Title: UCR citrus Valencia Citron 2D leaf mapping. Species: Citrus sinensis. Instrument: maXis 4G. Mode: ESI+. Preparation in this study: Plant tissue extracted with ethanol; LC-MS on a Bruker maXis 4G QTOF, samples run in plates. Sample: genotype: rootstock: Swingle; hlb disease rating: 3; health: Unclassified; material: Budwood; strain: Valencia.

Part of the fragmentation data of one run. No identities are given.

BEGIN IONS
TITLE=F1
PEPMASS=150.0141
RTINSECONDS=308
99.007 8
105.033 13
118.983 9
128.019 22
136.021 10
142.052 14
150.013 100
END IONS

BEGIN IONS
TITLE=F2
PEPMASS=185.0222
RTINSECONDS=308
113.972 21
118.015 32
121.914 36
125.986 28
133.044 26
134.939 16
134.981 13
139.053 21
139.984 19
142.960 27
152.029 97
152.063 28
161.035 84
162.033 24
170.043 100
171.042 26
180.047 30
182.047 42
182.119 33
185.024 27
END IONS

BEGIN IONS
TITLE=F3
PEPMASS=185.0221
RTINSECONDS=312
84.955 24
88.933 20
105.031 22
129.029 22
130.034 22
133.978 36
143.982 10
152.033 30
159.852 19
161.034 96
162.004 14
170.041 100
172.079 18
172.970 16
174.967 9
174.988 13
176.063 14
179.039 56
181.038 20
182.046 17
END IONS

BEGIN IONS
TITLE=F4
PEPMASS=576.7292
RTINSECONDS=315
129.837 3
130.064 30
131.068 3
136.075 4
159.090 7
170.055 4
170.886 4
187.100 4
213.051 3
334.369 3
372.355 3
373.194 7
415.125 4
427.132 3
432.126 3
441.962 4
444.470 4
453.167 3
463.663 3
476.186 3
484.186 5
486.203 3
505.227 8
520.695 3
528.209 4
541.242 6
569.275 4
576.728 100
END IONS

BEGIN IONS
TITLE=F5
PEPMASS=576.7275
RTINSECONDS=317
127.074 11
141.938 11
194.030 14
245.137 17
306.345 13
337.104 17
349.139 33
350.151 17
376.832 16
382.156 11
384.839 27
398.147 11
402.355 11
410.651 10
414.898 11
436.371 17
465.332 11
468.481 15
481.803 13
484.692 11
504.417 11
518.768 11
537.208 37
537.828 17
545.733 13
559.275 18
569.734 11
576.726 100
END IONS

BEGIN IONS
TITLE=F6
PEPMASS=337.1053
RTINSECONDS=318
98.966 5
121.099 4
152.013 4
161.064 6
209.078 6
219.116 5
221.095 5
231.096 5
238.106 6
248.071 5
251.115 7
261.090 5
261.128 9
269.105 5
273.104 11
277.895 6
282.111 5
286.930 4
294.921 10
296.916 4
298.066 6
308.902 6
312.912 6
312.989 5
316.141 5
320.121 4
330.942 5
337.105 100
END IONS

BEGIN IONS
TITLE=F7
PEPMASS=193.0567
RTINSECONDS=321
124.035 30
128.058 21
135.043 43
143.026 52
145.956 29
148.038 35
156.951 36
160.019 30
161.034 73
164.030 65
164.084 33
169.972 29
170.041 100
174.098 35
178.058 40
179.047 54
182.046 75
191.059 30
193.056 33
END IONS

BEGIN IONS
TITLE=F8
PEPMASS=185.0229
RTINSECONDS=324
101.951 14
133.981 50
136.951 10
142.986 60
143.983 9
152.054 17
160.047 19
160.968 19
161.035 81
164.006 28
170.041 87
170.208 16
171.042 19
172.970 16
173.893 29
173.966 18
174.973 33
179.043 100
180.024 12
181.003 20
182.053 22
END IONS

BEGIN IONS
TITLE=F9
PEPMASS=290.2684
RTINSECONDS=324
86.063 13
119.053 7
122.081 15
163.006 9
168.053 8
171.826 12
175.038 11
205.104 6
208.037 7
229.050 9
229.085 28
232.029 7
235.907 8
242.251 36
248.283 13
251.067 45
252.067 6
262.916 14
266.071 18
269.079 11
269.962 5
271.025 7
271.219 8
275.072 35
276.080 8
278.083 10
285.037 6
290.266 100
END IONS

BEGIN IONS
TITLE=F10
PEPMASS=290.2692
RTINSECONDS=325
88.075 7
107.090 9
122.082 9
164.917 10
187.004 8
187.070 6
190.056 6
201.053 9
220.028 6
220.932 5
229.084 6
233.908 7
238.953 19
242.206 11
242.251 47
243.124 7
245.186 8
248.935 7
251.076 25
252.075 9
253.931 7
255.052 16
267.718 11
268.069 9
269.084 12
275.080 38
278.927 12
290.268 100
END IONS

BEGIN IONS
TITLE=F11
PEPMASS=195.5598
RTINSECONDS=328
116.973 5
135.041 24
143.025 9
152.025 12
152.972 10
153.034 12
156.026 10
161.037 35
164.130 6
168.055 6
170.041 100
170.181 10
171.043 9
171.819 8
173.047 8
173.203 13
174.977 16
175.946 10
179.046 43
180.051 8
182.051 15
184.051 21
184.079 10
185.061 10
191.944 11
191.982 8
192.977 10
193.060 57
END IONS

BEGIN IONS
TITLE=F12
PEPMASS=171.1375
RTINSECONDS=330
78.996 15
84.962 12
88.950 11
102.012 11
113.094 16
129.978 12
130.004 45
132.005 11
135.969 17
147.994 13
148.020 100
149.011 17
150.013 42
151.984 17
152.891 9
153.124 21
167.005 18
END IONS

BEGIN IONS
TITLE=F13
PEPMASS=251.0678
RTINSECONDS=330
149.082 12
167.023 8
184.914 15
200.950 34
205.094 14
209.948 18
217.939 19
228.968 15
229.998 10
233.039 19
234.937 10
245.049 14
246.120 12
247.069 9
251.070 100
END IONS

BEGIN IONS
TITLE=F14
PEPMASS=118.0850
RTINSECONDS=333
104.048 8
118.086 100
END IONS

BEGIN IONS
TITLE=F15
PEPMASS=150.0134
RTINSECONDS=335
88.012 9
122.018 9
127.012 15
131.928 11
132.004 18
142.988 9
150.015 100
END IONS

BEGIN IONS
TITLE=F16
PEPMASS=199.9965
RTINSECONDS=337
84.955 6
98.986 13
117.953 8
125.001 16
144.095 9
153.022 12
158.005 28
158.946 6
158.968 12
167.067 12
168.045 10
169.028 10
170.038 13
173.978 13
174.970 17
175.954 8
175.991 17
176.976 41
177.986 10
181.987 13
185.029 14
188.969 7
192.984 10
194.023 10
194.051 27
194.960 13
194.995 15
199.995 100
END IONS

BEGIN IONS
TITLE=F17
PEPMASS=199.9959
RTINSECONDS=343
84.958 7
98.988 9
106.989 21
122.945 9
125.004 48
154.997 9
158.001 20
158.162 8
158.970 13
159.185 11
162.008 11
174.972 13
175.978 8
176.014 9
176.974 12
177.982 9
178.981 8
179.063 15
182.946 12
184.049 17
185.102 15
192.988 7
193.983 7
194.017 12
194.986 13
195.026 7
196.987 7
199.996 100
END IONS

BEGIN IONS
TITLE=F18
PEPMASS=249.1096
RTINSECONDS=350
113.964 4
120.017 5
182.044 5
183.092 4
184.965 6
200.949 4
207.021 5
212.923 6
221.774 8
223.092 4
229.090 6
237.071 4
238.957 6
249.109 100
END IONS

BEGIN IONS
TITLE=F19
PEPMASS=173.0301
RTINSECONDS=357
80.992 9
84.959 5
89.057 6
121.022 8
130.990 7
132.005 8
147.989 12
149.823 4
150.014 100
170.041 6
END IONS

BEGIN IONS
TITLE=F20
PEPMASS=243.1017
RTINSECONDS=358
85.066 9
117.066 7
143.042 8
151.146 9
159.981 11
173.057 7
183.091 9
189.054 59
192.937 8
194.907 8
199.921 7
200.041 21
201.046 11
203.037 7
212.126 11
213.051 7
215.123 7
223.135 16
227.205 10
239.920 12
243.098 100
END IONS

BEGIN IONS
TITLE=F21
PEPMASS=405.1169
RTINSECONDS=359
82.944 9
95.085 9
99.986 9
183.036 9
211.074 9
258.882 15
266.076 16
274.083 9
313.860 10
321.934 10
331.230 9
333.041 10
342.060 10
347.078 13
353.400 10
354.933 10
357.054 16
360.388 12
361.100 9
375.062 19
376.064 9
378.377 12
388.194 9
388.987 9
389.966 13
390.093 21
397.214 11
405.113 100
END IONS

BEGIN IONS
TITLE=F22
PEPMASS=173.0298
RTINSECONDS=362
84.957 5
130.963 7
132.002 29
142.051 10
142.984 17
143.005 7
147.037 7
149.939 6
150.015 100
151.014 10
161.035 9
161.196 5
168.026 10
170.040 10
END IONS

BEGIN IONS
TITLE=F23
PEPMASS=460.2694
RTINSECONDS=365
111.044 6
118.982 9
119.085 100
129.052 14
135.079 24
144.958 6
229.082 12
257.108 7
274.077 7
281.134 11
286.932 6
297.076 6
298.815 7
327.880 6
335.909 8
359.870 6
366.914 7
369.855 6
370.366 7
376.853 7
386.331 7
398.853 6
399.820 8
415.209 70
416.215 28
435.779 7
439.400 11
460.273 43
END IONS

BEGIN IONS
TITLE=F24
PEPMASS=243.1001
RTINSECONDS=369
102.971 5
115.054 6
131.024 8
131.052 11
133.103 8
135.076 4
138.068 8
143.050 3
177.024 6
177.039 8
187.079 7
189.023 5
189.054 18
190.037 4
200.951 9
201.006 14
203.900 6
210.235 9
212.074 6
218.114 13
219.074 7
221.051 7
226.984 8
239.934 17
243.099 100
END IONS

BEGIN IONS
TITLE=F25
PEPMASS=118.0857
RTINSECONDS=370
96.516 8
118.085 100
END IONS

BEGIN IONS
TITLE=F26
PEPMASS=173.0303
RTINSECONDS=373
74.955 13
122.019 11
130.009 9
131.996 15
150.014 100
151.026 10
155.960 6
156.051 12
157.066 13
162.007 11
167.051 8
168.026 7
171.058 18
END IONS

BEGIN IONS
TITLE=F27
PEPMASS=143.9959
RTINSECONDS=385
84.955 14
104.009 13
120.979 11
121.965 13
122.019 100
125.021 13
125.983 10
126.093 13
127.038 11
END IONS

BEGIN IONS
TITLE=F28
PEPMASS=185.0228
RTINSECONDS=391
116.998 59
124.899 33
142.969 98
142.984 75
143.959 100
143.986 45
145.987 39
154.964 39
156.978 59
160.970 61
162.013 37
163.117 53
163.966 43
170.041 63
172.963 53
174.933 57
175.049 53
178.999 37
180.015 49
181.927 41
182.051 51
END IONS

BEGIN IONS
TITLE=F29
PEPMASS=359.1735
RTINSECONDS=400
123.115 2
149.015 2
156.038 12
158.014 2
159.002 2
163.079 2
177.006 2
182.034 2
183.037 2
221.041 2
228.028 2
228.069 3
253.141 3
261.102 2
278.140 5
282.125 2
291.123 2
292.899 4
293.047 2
298.904 2
305.132 2
311.060 4
312.075 2
326.072 2
329.888 3
341.241 4
342.388 2
359.173 100
END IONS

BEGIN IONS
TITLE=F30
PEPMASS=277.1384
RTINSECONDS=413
79.051 3
91.040 3
99.986 3
112.027 2
118.000 3
120.027 3
130.998 7
149.011 8
150.029 3
155.031 2
156.037 31
167.018 4
169.005 2
174.063 4
193.032 2
196.109 5
203.021 2
213.098 2
217.038 2
218.106 2
232.078 2
234.949 7
234.977 2
246.154 3
253.063 2
257.967 3
273.932 2
277.139 100
END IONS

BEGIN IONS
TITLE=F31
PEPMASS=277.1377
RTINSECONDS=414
79.056 8
98.974 6
149.008 15
154.965 12
156.037 31
167.004 8
167.025 15
180.951 6
184.989 6
188.999 6
200.954 6
205.030 6
215.041 6
231.932 6
233.035 8
234.948 26
236.936 8
242.903 9
248.938 8
252.955 12
254.014 9
254.953 9
264.957 7
266.069 7
267.999 7
268.024 7
268.994 6
277.141 100
END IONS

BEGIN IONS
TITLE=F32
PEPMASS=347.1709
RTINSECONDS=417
81.029 8
85.098 8
125.056 8
143.000 8
156.036 15
188.966 10
201.006 6
228.064 5
234.974 7
237.067 11
243.173 15
261.905 9
264.013 8
282.076 8
293.053 7
299.887 10
307.939 8
311.908 7
316.873 17
328.880 12
329.881 9
332.844 6
335.081 5
344.920 8
345.090 8
345.238 12
347.173 100
END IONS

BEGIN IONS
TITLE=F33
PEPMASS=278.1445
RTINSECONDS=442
84.960 9
119.019 11
129.067 12
131.001 35
149.013 26
156.037 26
158.990 11
188.982 5
203.023 8
208.017 8
212.991 9
213.919 16
217.111 11
227.994 10
249.934 8
250.124 8
257.234 8
259.084 9
260.094 18
266.069 11
266.946 15
275.075 6
275.107 16
278.148 100
END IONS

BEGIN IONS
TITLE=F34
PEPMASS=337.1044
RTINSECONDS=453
118.915 5
118.977 6
151.076 4
158.995 5
178.933 4
228.910 3
260.784 6
261.220 5
278.812 5
278.890 3
283.916 3
283.937 6
284.812 4
287.891 6
292.922 3
294.205 4
296.873 4
298.998 3
308.031 5
308.911 4
312.899 3
314.916 4
320.947 5
325.181 4
333.073 3
335.153 4
335.263 8
337.101 100
END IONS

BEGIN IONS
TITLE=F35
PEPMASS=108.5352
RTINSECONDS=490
87.004 39
95.011 50
96.011 100
98.015 77
99.001 27
END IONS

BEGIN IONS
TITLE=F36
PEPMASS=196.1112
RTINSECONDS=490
107.084 15
121.098 13
138.951 18
149.011 28
150.015 25
152.998 8
161.032 41
163.144 16
167.023 29
170.037 21
171.985 16
174.975 100
179.045 27
185.060 14
192.956 15
END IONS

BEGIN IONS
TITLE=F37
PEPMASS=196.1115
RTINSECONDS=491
119.079 17
126.971 11
126.993 17
133.966 16
142.041 14
143.049 13
151.961 18
152.008 15
152.036 22
161.015 21
161.038 100
167.019 15
170.037 48
172.036 15
174.972 85
176.976 16
179.048 56
192.972 15
193.054 64
194.026 8
END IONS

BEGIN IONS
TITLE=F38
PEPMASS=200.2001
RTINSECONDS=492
84.077 7
102.093 11
112.039 12
126.125 9
128.947 6
150.979 10
158.004 7
158.970 15
162.940 5
173.081 10
174.971 6
174.983 10
175.045 11
175.957 7
175.969 10
176.953 11
176.975 9
185.037 12
193.002 8
200.203 100
END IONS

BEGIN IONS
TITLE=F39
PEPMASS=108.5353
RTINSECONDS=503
87.008 100
90.901 47
96.006 97
106.033 97
END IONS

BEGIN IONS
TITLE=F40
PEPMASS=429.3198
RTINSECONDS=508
133.084 8
230.926 7
240.955 9
255.199 8
258.883 8
258.923 8
262.875 12
292.912 8
330.099 7
340.362 13
346.082 11
348.827 10
358.906 12
364.386 8
364.891 11
366.874 7
373.328 9
377.884 9
389.852 8
390.855 7
400.848 9
401.291 8
404.874 7
406.356 7
409.195 15
410.132 7
410.209 10
429.320 100
END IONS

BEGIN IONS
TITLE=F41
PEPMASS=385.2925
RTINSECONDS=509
129.052 13
170.960 10
170.977 21
171.153 10
216.889 11
229.087 10
249.846 13
274.906 16
303.092 11
309.864 16
312.368 13
314.829 9
314.879 13
325.855 9
327.885 9
328.384 14
328.908 11
338.713 15
339.954 10
346.192 11
346.257 10
349.365 14
352.374 14
359.953 12
362.964 17
373.199 11
379.099 10
385.294 100
END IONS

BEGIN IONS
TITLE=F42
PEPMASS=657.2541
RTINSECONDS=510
194.210 10
265.971 9
337.102 7
428.389 10
445.349 8
468.747 8
469.197 14
482.155 8
486.341 9
496.173 17
497.177 9
501.181 8
528.234 9
569.235 25
570.243 24
570.676 9
571.240 9
577.045 10
597.236 100
598.165 10
598.228 18
599.241 11
602.206 8
613.042 8
630.260 9
654.306 23
655.295 8
657.257 89
END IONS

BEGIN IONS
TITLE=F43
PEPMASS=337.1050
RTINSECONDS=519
127.108 11
136.918 6
163.820 7
179.146 8
199.938 5
199.960 10
201.163 11
217.143 6
233.920 12
277.093 10
279.230 7
288.871 8
290.892 9
291.096 10
299.834 11
301.909 9
308.906 7
310.840 5
312.095 13
314.897 6
321.283 6
324.742 10
324.904 7
325.880 11
332.904 15
335.255 6
337.104 100
END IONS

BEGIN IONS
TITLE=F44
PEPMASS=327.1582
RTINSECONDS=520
109.096 64
139.005 38
141.029 77
155.082 38
171.047 40
177.151 38
178.075 49
183.082 47
186.217 100
207.132 38
213.054 38
221.059 40
229.082 36
231.076 47
239.070 40
239.937 55
244.053 36
259.805 38
271.098 85
281.930 72
285.113 53
295.138 51
297.092 68
297.936 40
306.060 77
308.911 40
317.156 51
325.270 68
END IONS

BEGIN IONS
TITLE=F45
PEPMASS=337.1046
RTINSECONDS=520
80.071 18
178.033 8
229.090 4
230.972 7
233.056 11
261.118 14
272.880 7
273.145 14
274.008 4
279.140 8
281.081 7
285.862 7
289.116 12
299.904 9
307.082 9
307.106 9
308.025 7
308.073 11
308.902 28
312.932 7
332.056 7
337.105 100
END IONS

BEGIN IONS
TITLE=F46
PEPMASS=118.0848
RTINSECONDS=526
76.929 7
94.943 6
116.018 9
118.085 100
END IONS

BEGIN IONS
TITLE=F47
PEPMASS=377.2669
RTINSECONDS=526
115.980 11
230.096 14
235.184 11
251.919 13
279.850 12
280.880 5
288.889 12
290.888 10
300.240 5
328.907 5
331.218 8
334.123 18
336.914 8
337.197 10
339.396 15
340.235 10
348.184 13
350.878 10
353.200 7
353.945 6
358.087 13
367.853 13
374.264 7
374.757 18
375.237 10
375.266 10
377.270 100
END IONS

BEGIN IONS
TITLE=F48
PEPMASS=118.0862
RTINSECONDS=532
91.054 5
97.031 11
118.084 100
END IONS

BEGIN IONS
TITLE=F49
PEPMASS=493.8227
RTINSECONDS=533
194.112 5
209.120 6
215.072 6
230.919 5
241.129 5
243.066 6
256.123 6
274.125 6
296.197 5
317.202 6
328.188 5
343.215 7
345.234 7
358.224 9
366.754 8
368.150 5
374.262 8
380.862 6
391.443 5
395.348 6
405.978 7
423.279 10
436.793 5
438.441 6
471.892 9
479.826 9
491.371 5
493.819 100
END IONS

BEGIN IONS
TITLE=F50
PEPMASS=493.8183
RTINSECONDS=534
139.048 5
229.076 4
294.845 4
297.901 6
309.180 6
310.953 4
319.900 5
321.239 6
325.211 4
325.703 5
325.795 5
327.332 5
329.880 6
337.898 5
357.863 7
378.868 5
380.257 7
383.857 4
393.232 7
395.286 4
417.797 6
423.220 5
435.182 4
444.822 7
459.827 6
486.404 5
490.777 5
493.823 100
END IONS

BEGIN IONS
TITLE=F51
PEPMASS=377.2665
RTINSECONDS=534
133.930 24
139.011 37
195.121 100
244.038 32
246.138 24
278.897 27
285.128 27
290.891 49
299.897 41
303.059 27
308.890 24
310.888 54
321.899 56
328.885 29
329.882 32
330.882 47
336.037 19
337.211 32
338.214 36
339.891 68
349.232 39
350.928 36
355.113 59
356.870 39
367.078 37
370.844 27
375.112 37
END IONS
